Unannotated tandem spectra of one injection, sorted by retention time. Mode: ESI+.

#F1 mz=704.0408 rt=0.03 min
> 582.0322 <35>
> 602.0201 <89>
> 622.0253 <38>
> 644.0118 <999>
> 645.0135 <146>

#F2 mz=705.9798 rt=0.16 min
> 84.9097 <31>
> 517.9960 <43>
> 582.0251 <44>
> 602.0171 <106>
> 644.0125 <999>
> 645.0112 <91>
> 685.9826 <55>
> 705.9819 <175>

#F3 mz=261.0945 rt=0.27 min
> 84.0811 <51>
> 85.0299 <18>
> 86.9790 <19>
> 97.0318 <20>
> 98.9762 <106>
> 100.9911 <45>
> 112.9906 <103>
> 114.0908 <18>
> 116.9868 <45>
> 122.0698 <29>
> 131.0020 <999>
> 132.0063 <40>
> 134.9981 <30>
> 144.0476 <22>
> 149.0128 <435>
> 150.0930 <24>
> 166.9797 <102>
> 167.0223 <72>
> 168.9777 <58>
> 184.9935 <37>
> 223.0474 <23>
> 261.0946 <265>

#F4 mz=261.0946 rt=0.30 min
> 98.9743 <82>
> 100.9919 <28>
> 112.9912 <77>
> 119.0023 <25>
> 131.0017 <999>
> 132.0017 <47>
> 149.0129 <290>
> 166.9801 <40>
> 167.0220 <144>
> 168.9760 <75>
> 223.0471 <45>
> 261.0956 <231>

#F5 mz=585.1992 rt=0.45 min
> 243.0887 <8>
> 301.0856 <19>
> 365.1035 <50>
> 366.1028 <20>
> 393.9653 <8>
> 405.1383 <108>
> 406.1378 <23>
> 455.9846 <9>
> 476.0022 <9>
> 493.9978 <8>
> 525.1820 <10>
> 558.0148 <57>
> 559.0213 <9>
> 585.1998 <999>

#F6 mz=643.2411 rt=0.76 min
> 423.1475 <162>
> 602.0222 <176>
> 643.2424 <999>

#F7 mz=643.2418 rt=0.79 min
> 419.0276 <60>
> 423.1485 <138>
> 424.1590 <60>
> 602.0179 <93>
> 643.2437 <999>

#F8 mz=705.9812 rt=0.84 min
> 481.1930 <42>
> 602.0252 <205>
> 622.0217 <55>
> 644.0082 <999>
> 645.0143 <135>
> 705.9812 <200>

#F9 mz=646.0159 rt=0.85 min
> 643.2446 <297>
> 644.0090 <999>
> 644.2482 <113>

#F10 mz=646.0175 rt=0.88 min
> 360.9950 <35>
> 463.1873 <36>
> 643.2402 <316>
> 644.0096 <999>
> 644.2554 <52>

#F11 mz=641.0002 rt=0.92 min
> 463.1697 <330>
> 602.0304 <999>
> 603.0248 <476>

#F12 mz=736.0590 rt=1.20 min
> 115.0365 <101>
> 131.0000 <170>
> 149.0125 <97>
> 377.0101 <50>
> 602.0316 <64>
> 622.0344 <399>
> 623.0322 <54>
> 644.0082 <999>
> 645.0161 <172>
> 646.0125 <68>
